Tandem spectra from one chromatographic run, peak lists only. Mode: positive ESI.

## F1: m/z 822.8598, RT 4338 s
183.8278 / 9%; 521.5714 / 9%; 523.5333 / 60%
537.5544 / 9%; 549.5762 / 100%; 551.5519 / 72%
577.6228 / 60%; 650.8101 / 14%; 715.8704 / 10%
731.8697 / 11%; 734.9099 / 12%; 739.9258 / 21%
751.9918 / 10%; 753.9370 / 9%; 757.8572 / 41%
759.9273 / 10%; 766.5717 / 8%; 769.8038 / 30%
773.8837 / 9%; 787.9656 / 26%; 804.8141 / 87%
805.7805 / 28%

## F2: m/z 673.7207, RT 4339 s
151.1324 / 7%; 193.1834 / 8%; 337.2934 / 7%
365.3676 / 7%; 379.4107 / 7%; 407.4261 / 10%
421.3658 / 11%; 435.4835 / 10%; 449.4377 / 8%
463.5514 / 11%; 477.5038 / 11%; 491.4901 / 9%
505.5176 / 12%; 519.5690 / 14%; 533.6679 / 9%
547.6356 / 14%; 561.7017 / 12%; 575.6458 / 9%
589.6293 / 12%; 603.7540 / 9%; 617.7004 / 8%
655.7796 / 100%

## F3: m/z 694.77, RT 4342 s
338.3850 / 3%; 352.3606 / 5%; 356.4409 / 18%
370.4111 / 3%; 371.3900 / 7%; 372.4215 / 13%
676.2528 / 8%; 677.0135 / 28%; 677.7828 / 100%

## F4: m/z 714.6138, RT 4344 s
369.3549 / 100%; 696.8547 / 6%; 697.6804 / 22%

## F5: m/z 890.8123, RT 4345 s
563.6011 / 16%; 577.6405 / 44%; 589.7123 / 11%
591.6309 / 100%; 603.6737 / 27%; 605.6175 / 18%
617.6566 / 32%; 619.6378 / 8%; 631.6718 / 8%
873.9537 / 21%

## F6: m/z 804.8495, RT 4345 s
255.2800 / 5%; 269.1373 / 5%; 283.2732 / 6%
297.3593 / 5%; 311.2721 / 6%; 325.2905 / 5%
339.3449 / 4%; 353.3320 / 6%; 367.4374 / 6%
395.3689 / 6%; 409.4054 / 5%; 437.4271 / 5%
451.4601 / 5%; 479.4030 / 4%; 535.5399 / 4%
619.6039 / 4%; 751.8606 / 5%; 769.0485 / 4%
769.8946 / 41%; 786.0697 / 8%; 787.0393 / 40%
787.8798 / 100%

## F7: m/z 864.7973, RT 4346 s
537.5798 / 15%; 551.5930 / 25%; 563.5966 / 35%
565.5947 / 94%; 577.5938 / 73%; 579.6065 / 17%
591.6476 / 100%; 593.6127 / 10%; 605.6185 / 26%
619.6380 / 7%; 847.8401 / 18%

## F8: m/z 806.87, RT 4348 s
730.9194 / 3%; 731.8298 / 9%; 753.9009 / 23%
771.2993 / 4%; 771.9408 / 71%; 788.0242 / 5%
788.9958 / 27%; 789.9177 / 100%

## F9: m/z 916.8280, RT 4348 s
577.6270 / 4%; 589.6196 / 17%; 591.6160 / 8%
603.6377 / 56%; 615.6832 / 4%; 617.6349 / 100%
619.6217 / 3%; 629.6409 / 5%; 631.6539 / 23%
643.6589 / 7%; 645.6704 / 8%; 881.9467 / 4%
899.2336 / 5%; 899.9595 / 39%

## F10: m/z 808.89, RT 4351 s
753.8388 / 6%; 772.9229 / 13%; 773.9205 / 17%
790.9034 / 100%; 791.9641 / 8%

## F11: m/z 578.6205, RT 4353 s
562.7793 / 100%

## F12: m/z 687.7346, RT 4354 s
165.1615 / 8%; 337.3637 / 7%; 351.3531 / 8%
379.3776 / 7%; 393.3546 / 9%; 407.4971 / 9%
421.4677 / 9%; 435.4558 / 11%; 463.4900 / 10%
477.5078 / 11%; 491.5179 / 13%; 505.5493 / 11%
519.5158 / 12%; 533.5693 / 11%; 547.5893 / 13%
561.6312 / 13%; 575.6848 / 9%; 589.6535 / 12%
603.6461 / 12%; 617.6880 / 10%; 631.7071 / 11%
669.7291 / 100%

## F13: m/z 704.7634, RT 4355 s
184.0869 / 5%; 284.2704 / 60%; 320.3281 / 11%
340.3882 / 73%; 362.3577 / 7%; 380.3953 / 49%
668.7861 / 5%; 669.7714 / 12%; 685.9235 / 4%
686.7914 / 45%; 687.7680 / 100%

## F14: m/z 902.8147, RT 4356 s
289.2396 / 7%; 575.5869 / 5%; 577.6746 / 5%
579.6020 / 100%; 601.6016 / 29%; 603.5892 / 85%
605.6010 / 12%; 629.5920 / 22%; 631.6388 / 7%
867.9084 / 7%; 885.1876 / 9%; 885.9497 / 45%

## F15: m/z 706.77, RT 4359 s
328.3527 / 5%; 356.3652 / 13%; 370.4053 / 3%
688.1251 / 3%; 689.6177 / 100%

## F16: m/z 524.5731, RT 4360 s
272.3416 / 9%; 282.3469 / 100%; 286.3404 / 10%

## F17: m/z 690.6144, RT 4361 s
95.0848 / 80%; 97.1008 / 61%; 109.1007 / 82%
123.1153 / 40%; 124.1195 / 31%; 125.1316 / 54%
126.9264 / 31%; 149.1335 / 30%; 161.0848 / 33%
200.8857 / 37%; 282.3147 / 64%; 312.3279 / 45%
328.9247 / 31%; 336.3674 / 36%; 340.3566 / 97%
354.3740 / 91%; 356.3889 / 51%; 377.8202 / 32%
514.9548 / 32%; 653.7986 / 37%; 661.7346 / 100%
672.7280 / 42%

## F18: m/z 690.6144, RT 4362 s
354.3861 / 5%; 368.4270 / 3%; 369.3445 / 100%
369.9953 / 3%; 536.7007 / 3%; 632.7750 / 3%
661.7199 / 4%; 671.7615 / 4%; 672.9265 / 29%
673.7281 / 21%

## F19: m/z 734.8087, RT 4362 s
184.0333 / 9%; 300.3603 / 4%; 356.3544 / 4%
370.3869 / 5%; 536.6581 / 12%; 715.9664 / 9%
716.9776 / 35%; 717.8010 / 100%

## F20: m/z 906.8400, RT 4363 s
95.0850 / 32%; 97.1006 / 18%; 109.1008 / 22%
111.1164 / 10%; 121.1008 / 12%; 123.1165 / 12%
135.1165 / 16%; 184.0729 / 9%; 265.2518 / 18%
266.2554 / 15%; 577.5173 / 15%; 578.5207 / 43%
579.5247 / 47%; 604.5371 / 29%; 605.5437 / 52%
606.5518 / 88%; 607.5557 / 100%; 608.5590 / 11%
632.5678 / 28%; 633.5720 / 41%; 634.5806 / 9%
661.6030 / 12%

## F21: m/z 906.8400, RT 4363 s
550.5898 / 7%; 551.5724 / 5%; 577.6691 / 18%
578.6300 / 43%; 579.5891 / 41%; 603.7156 / 9%
604.7495 / 33%; 605.7454 / 59%; 606.6752 / 89%
607.5714 / 100%; 631.6867 / 7%; 632.6788 / 25%
633.6558 / 35%; 634.6708 / 7%; 635.6802 / 7%
660.7057 / 8%; 661.6727 / 11%; 889.2413 / 5%
889.9476 / 36%

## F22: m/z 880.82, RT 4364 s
524.5259 / 4%; 525.5104 / 4%; 551.5748 / 11%
552.5621 / 17%; 553.5559 / 15%; 577.6732 / 21%
578.6677 / 74%; 579.6077 / 100%; 580.5756 / 71%
581.5306 / 72%; 605.6821 / 20%; 606.6524 / 74%
607.5800 / 100%; 634.6349 / 6%; 635.6369 / 9%
863.0717 / 6%; 863.8968 / 21%

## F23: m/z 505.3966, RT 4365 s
123.0559 / 10%; 137.1241 / 10%; 139.1112 / 10%
179.1790 / 11%; 227.1894 / 5%; 245.3016 / 6%
262.9472 / 4%; 281.0357 / 5%; 283.1401 / 6%
287.2142 / 5%; 303.2984 / 4%; 311.3443 / 4%
361.3139 / 5%; 365.4165 / 6%; 393.3607 / 7%
421.1327 / 5%; 447.4182 / 11%; 449.2126 / 5%
469.8661 / 6%; 487.5199 / 100%; 488.3925 / 13%
497.1090 / 9%

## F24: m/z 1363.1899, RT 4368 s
708.6013 / 43%; 710.7290 / 24%; 725.7675 / 44%
726.6962 / 29%; 736.7720 / 99%; 737.6904 / 67%
738.7598 / 32%; 752.7733 / 67%; 753.7437 / 36%
754.7761 / 34%; 764.8494 / 31%; 780.3601 / 41%
973.0242 / 33%; 1024.9922 / 33%; 1081.2537 / 23%
1299.5061 / 26%; 1303.5619 / 48%; 1319.6949 / 23%
1327.4611 / 61%; 1344.7340 / 59%; 1345.5912 / 100%
1346.4014 / 28%

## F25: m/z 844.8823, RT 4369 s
184.2269 / 3%; 536.6403 / 17%; 576.6589 / 3%
659.7096 / 8%; 701.8280 / 4%; 786.8013 / 3%
788.9208 / 13%; 791.8794 / 4%; 808.9858 / 5%
809.9299 / 18%; 812.9432 / 4%; 826.9160 / 62%
827.8688 / 100%

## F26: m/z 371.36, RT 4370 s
135.1084 / 47%; 136.1028 / 48%; 147.1086 / 46%
148.1939 / 51%; 162.1550 / 64%; 163.1621 / 40%
176.2164 / 47%; 190.2176 / 47%; 204.2026 / 52%
205.2236 / 36%; 230.2577 / 40%; 234.2592 / 70%
235.2334 / 61%; 244.2319 / 100%; 245.2442 / 85%
258.2572 / 55%; 259.2215 / 71%; 260.2470 / 69%
261.2896 / 49%; 274.3377 / 50%; 288.3042 / 63%
289.3091 / 67%

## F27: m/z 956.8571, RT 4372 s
575.6063 / 3%; 577.6379 / 12%; 601.6429 / 19%
603.6542 / 21%; 605.6735 / 8%; 629.6840 / 49%
631.6916 / 29%; 633.7074 / 3%; 655.7436 / 9%
657.7131 / 82%; 659.7002 / 22%; 683.7141 / 14%
685.7353 / 9%; 687.7357 / 8%; 921.9593 / 15%
939.9341 / 100%

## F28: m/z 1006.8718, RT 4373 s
285.1902 / 5%; 651.5835 / 19%; 657.6911 / 4%
659.6942 / 17%; 679.6483 / 18%; 683.6971 / 3%
685.6941 / 11%; 687.6975 / 100%; 705.6757 / 7%
707.6768 / 4%; 971.9003 / 5%; 989.3102 / 6%
989.9602 / 70%

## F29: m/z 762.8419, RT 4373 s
184.0733 / 1%; 268.2997 / 1%; 296.3308 / 1%
492.5504 / 1%; 506.5652 / 16%; 507.5685 / 6%
508.5724 / 1%; 510.5604 / 1%; 511.5624 / 1%
520.5814 / 1%; 534.5969 / 8%; 535.5998 / 3%
536.6047 / 1%; 538.5906 / 1%; 594.6548 / 1%
744.8323 / 5%; 745.8364 / 3%; 746.8409 / 1%
762.8418 / 100%

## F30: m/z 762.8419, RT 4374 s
506.3849 / 9%; 507.0710 / 60%; 534.8850 / 38%
594.9306 / 6%; 745.0827 / 100%; 746.0491 / 16%
746.9965 / 4%

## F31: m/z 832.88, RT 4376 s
184.0358 / 10%; 267.2683 / 3%; 508.5275 / 7%
548.5854 / 12%; 566.7257 / 10%; 576.4868 / 3%
594.6749 / 6%; 758.8990 / 5%; 779.9543 / 12%
797.0680 / 9%; 797.9246 / 100%; 814.9709 / 33%
815.9514 / 27%

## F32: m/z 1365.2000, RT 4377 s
724.7790 / 8%; 726.1307 / 12%; 736.9312 / 21%
737.8671 / 21%; 738.7020 / 18%; 753.8129 / 14%
754.9230 / 30%; 756.8907 / 18%; 762.8414 / 14%
764.9904 / 21%; 765.8579 / 10%; 781.8777 / 18%
782.9594 / 30%; 952.0553 / 10%; 1084.0887 / 7%
1305.1788 / 17%; 1307.1268 / 8%; 1329.6722 / 13%
1332.3842 / 9%; 1346.6116 / 20%; 1347.4928 / 100%
1348.6686 / 17%

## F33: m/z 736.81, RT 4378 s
356.4298 / 15%; 371.4125 / 5%; 372.4149 / 6%
680.8356 / 13%; 717.8630 / 5%; 718.9249 / 21%
719.8351 / 100%

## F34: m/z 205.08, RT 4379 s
93.9689 / 100%

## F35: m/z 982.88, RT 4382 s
577.6321 / 3%; 603.6003 / 12%; 605.6349 / 5%
627.5984 / 9%; 631.6259 / 17%; 633.6503 / 5%
655.6380 / 20%; 657.6649 / 4%; 659.6794 / 7%
681.6496 / 8%; 683.6691 / 37%; 685.6910 / 3%
687.7067 / 4%; 709.6694 / 6%; 947.9175 / 12%
965.2663 / 9%; 965.9608 / 100%

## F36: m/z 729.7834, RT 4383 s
351.3627 / 7%; 365.4373 / 6%; 379.4048 / 6%
435.5234 / 10%; 449.4442 / 9%; 463.5331 / 11%
477.5078 / 11%; 491.5369 / 11%; 505.5397 / 9%
533.6506 / 11%; 547.5551 / 14%; 561.6064 / 12%
575.7324 / 12%; 589.6726 / 12%; 603.6953 / 10%
617.7049 / 11%; 631.7967 / 14%; 645.7087 / 11%
659.8483 / 9%; 671.7808 / 9%; 673.7590 / 13%
711.8287 / 100%

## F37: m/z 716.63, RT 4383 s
337.4047 / 9%; 365.4519 / 8%; 369.3286 / 94%
392.4597 / 9%; 434.5104 / 8%; 475.6559 / 10%
477.5775 / 8%; 478.5830 / 8%; 520.6898 / 8%
534.6656 / 9%; 547.6022 / 11%; 562.5975 / 11%
575.5955 / 9%; 589.7869 / 8%; 590.6307 / 10%
603.9493 / 8%; 604.7349 / 9%; 646.8738 / 12%
686.8691 / 11%; 697.8443 / 36%; 698.8175 / 100%
699.7178 / 23%

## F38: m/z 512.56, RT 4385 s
356.3876 / 20%; 357.3904 / 95%; 358.3936 / 100%

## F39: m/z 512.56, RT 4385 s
357.4412 / 96%; 358.3808 / 100%

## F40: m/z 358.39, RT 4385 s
338.4018 / 3%; 339.4028 / 62%; 340.3945 / 37%
358.3863 / 100%

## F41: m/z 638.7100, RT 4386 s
324.7546 / 6%; 325.8064 / 9%; 352.8708 / 7%
353.8929 / 9%; 619.9891 / 100%

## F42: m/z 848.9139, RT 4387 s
521.5794 / 4%; 549.6215 / 22%; 551.5024 / 11%
575.5237 / 20%; 577.5971 / 20%; 603.5689 / 6%
773.0779 / 7%; 773.9689 / 6%; 792.9770 / 4%
793.8400 / 3%; 795.9363 / 18%; 813.9637 / 74%
817.0046 / 4%; 830.1975 / 4%; 831.0117 / 51%
831.8873 / 100%

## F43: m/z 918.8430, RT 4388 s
563.5840 / 24%; 577.6228 / 16%; 579.6150 / 4%
589.6389 / 4%; 591.6252 / 66%; 593.6221 / 4%
603.6498 / 16%; 605.6671 / 62%; 617.6661 / 52%
619.6403 / 100%; 621.6683 / 5%; 631.6461 / 23%
633.6699 / 33%; 645.6789 / 37%; 647.7109 / 17%
659.6972 / 24%; 673.7415 / 5%; 883.7904 / 3%
901.2681 / 9%; 902.0021 / 34%

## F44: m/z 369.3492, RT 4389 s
95.0850 / 5%; 109.1007 / 6%; 121.1007 / 3%
123.1164 / 3%; 135.1164 / 10%; 147.1164 / 13%
149.1320 / 5%; 161.1319 / 13%; 163.1477 / 3%
175.1476 / 6%; 189.1632 / 4%; 201.1634 / 3%
203.1788 / 4%; 215.1787 / 5%; 229.1944 / 3%
233.2255 / 4%; 243.2100 / 6%; 257.2255 / 4%
259.2413 / 5%; 273.2569 / 3%; 287.2723 / 4%
369.3505 / 100%

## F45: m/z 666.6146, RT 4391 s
272.2673 / 14%; 300.3315 / 8%; 369.3561 / 100%
576.7136 / 9%; 610.6046 / 4%; 647.8080 / 7%
648.7449 / 10%; 649.6828 / 6%

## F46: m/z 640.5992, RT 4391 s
247.7448 / 3%; 297.3323 / 5%; 298.3391 / 4%
318.2677 / 3%; 324.3615 / 14%; 325.3652 / 55%
326.3681 / 57%; 327.3717 / 29%; 329.3618 / 5%
330.3619 / 5%; 348.9597 / 3%; 352.3932 / 11%
353.3962 / 57%; 354.3991 / 65%; 355.4023 / 32%
357.3907 / 4%; 358.3896 / 5%; 382.4302 / 5%
619.6828 / 4%; 621.6990 / 100%; 622.7041 / 30%

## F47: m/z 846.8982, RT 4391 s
95.0844 / 6%; 97.1008 / 5%; 109.1008 / 4%
111.1166 / 4%; 123.1157 / 6%; 124.9985 / 4%
125.1299 / 3%; 137.1307 / 3%; 152.8721 / 3%
154.1221 / 3%; 184.0726 / 100%; 246.0579 / 3%
253.2522 / 6%; 267.2681 / 5%; 441.6672 / 3%
452.6772 / 3%; 466.5694 / 3%; 499.7674 / 4%
540.9791 / 4%; 665.4789 / 4%; 819.3316 / 3%
828.8815 / 10%

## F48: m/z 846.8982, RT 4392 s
283.3218 / 4%; 311.3720 / 4%; 325.1336 / 5%
353.3185 / 4%; 367.3095 / 4%; 381.3841 / 4%
423.4863 / 4%; 547.5097 / 8%; 549.6903 / 6%
562.5508 / 6%; 563.6351 / 4%; 575.6733 / 11%
577.6795 / 5%; 578.6262 / 5%; 590.6190 / 12%
661.6946 / 17%; 773.0566 / 5%; 793.9517 / 10%
810.9254 / 5%; 811.9874 / 64%; 828.8965 / 65%
829.9164 / 100%

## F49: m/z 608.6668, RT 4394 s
296.3536 / 17%; 590.7599 / 100%; 591.7273 / 33%

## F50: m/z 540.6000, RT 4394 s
300.3250 / 37%; 301.3282 / 100%; 302.3316 / 54%
329.3597 / 3%; 339.3806 / 3%; 540.5942 / 7%

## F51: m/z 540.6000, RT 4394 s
302.3266 / 100%; 302.9814 / 3%

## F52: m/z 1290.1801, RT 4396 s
306.1986 / 7%; 638.1370 / 19%; 638.8022 / 7%
639.6766 / 7%; 652.8703 / 15%; 653.7341 / 38%
681.6261 / 20%; 694.4778 / 7%; 706.6261 / 11%
864.1395 / 9%; 931.8864 / 7%; 1010.2241 / 11%
1124.3158 / 7%; 1176.1567 / 9%; 1178.2922 / 10%
1230.1897 / 21%; 1231.3761 / 9%; 1232.3751 / 16%
1244.3441 / 7%; 1254.3767 / 28%; 1271.1116 / 19%
1272.4218 / 100%

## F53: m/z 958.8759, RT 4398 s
575.6336 / 4%; 577.6565 / 3%; 603.6721 / 47%
631.6961 / 84%; 659.7372 / 100%; 685.7558 / 4%
687.7483 / 40%; 941.3525 / 4%; 942.0410 / 37%

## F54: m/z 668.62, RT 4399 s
153.0708 / 87%; 386.2925 / 81%; 398.1010 / 77%
584.8936 / 100%

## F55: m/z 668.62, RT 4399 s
295.3157 / 16%; 311.3726 / 5%; 339.9892 / 13%
353.4358 / 3%; 369.3629 / 25%; 370.3758 / 100%
371.4002 / 61%; 512.7391 / 4%; 522.7170 / 3%
576.5012 / 3%; 578.7877 / 12%; 580.8589 / 9%
598.4955 / 4%; 599.7823 / 4%; 610.6876 / 4%
612.8130 / 5%; 633.5125 / 4%; 638.6450 / 4%
650.6619 / 27%; 651.6032 / 19%; 652.3612 / 18%
659.8134 / 6%

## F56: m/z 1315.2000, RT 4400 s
356.4093 / 3%; 608.7147 / 8%; 609.8298 / 6%
636.7876 / 49%; 637.7473 / 36%; 678.7985 / 79%
679.7921 / 100%; 680.6687 / 4%; 692.6228 / 5%
706.8638 / 16%; 707.9059 / 19%; 708.7713 / 12%
709.6903 / 5%; 710.6909 / 9%; 738.6052 / 5%
1256.6191 / 3%; 1297.3685 / 20%; 1298.3922 / 3%

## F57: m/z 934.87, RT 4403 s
577.6797 / 19%; 578.6347 / 50%; 579.6198 / 44%
604.7058 / 12%; 605.6981 / 69%; 606.6479 / 97%
607.6235 / 100%; 631.6763 / 6%; 632.6782 / 21%
633.7217 / 45%; 634.6995 / 62%; 635.6656 / 68%
659.7175 / 11%; 660.7288 / 46%; 661.6991 / 65%
662.7142 / 5%; 663.7065 / 7%; 687.7322 / 6%
688.7531 / 25%; 689.7318 / 39%; 917.1997 / 11%
917.9886 / 51%

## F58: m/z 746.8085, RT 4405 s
184.0202 / 8%; 284.2527 / 12%; 338.3528 / 4%
340.3495 / 18%; 605.5906 / 18%; 648.7424 / 4%
710.7919 / 4%; 711.8035 / 14%; 715.8663 / 4%
728.7786 / 56%; 729.7994 / 100%

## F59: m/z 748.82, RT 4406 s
328.3415 / 5%; 342.3876 / 4%; 356.4264 / 23%
370.4134 / 3%; 713.8741 / 4%; 730.7504 / 22%
731.7877 / 100%; 748.8215 / 32%

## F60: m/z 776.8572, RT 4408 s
370.4336 / 5%; 758.3577 / 9%; 759.7425 / 100%

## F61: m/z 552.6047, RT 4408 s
272.2941 / 16%; 282.3146 / 5%; 296.3304 / 9%
300.3252 / 60%; 310.3460 / 22%; 340.3932 / 2%
352.3930 / 4%; 356.3879 / 3%; 394.4396 / 3%
422.4704 / 2%; 464.5179 / 4%; 534.5963 / 3%
552.6060 / 100%

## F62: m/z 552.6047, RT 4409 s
272.3368 / 35%; 282.3351 / 4%; 300.3524 / 100%
380.4671 / 3%; 394.4731 / 5%; 534.6694 / 9%
535.6498 / 4%

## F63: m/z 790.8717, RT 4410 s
296.3306 / 1%; 506.5651 / 1%; 520.5802 / 1%
534.5964 / 15%; 535.5993 / 6%; 536.6032 / 1%
538.5905 / 1%; 539.5949 / 1%; 562.6274 / 1%
772.8621 / 4%; 773.8663 / 3%; 774.8713 / 1%
790.8718 / 100%

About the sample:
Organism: Homo sapiens
Mass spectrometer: LTQ Orbitrap Velos
Sample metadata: extract: MPLEx chloroform phase (lipids); material: primary human microvascular endothelial cells; method: lipidomics, positive mode, HSS T3 column, LTQ Orbitrap Velos; treatment: mock infection; time: 12 h
Data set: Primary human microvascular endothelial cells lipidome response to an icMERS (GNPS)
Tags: omics, lipidomics, MERS-CoV
Accession: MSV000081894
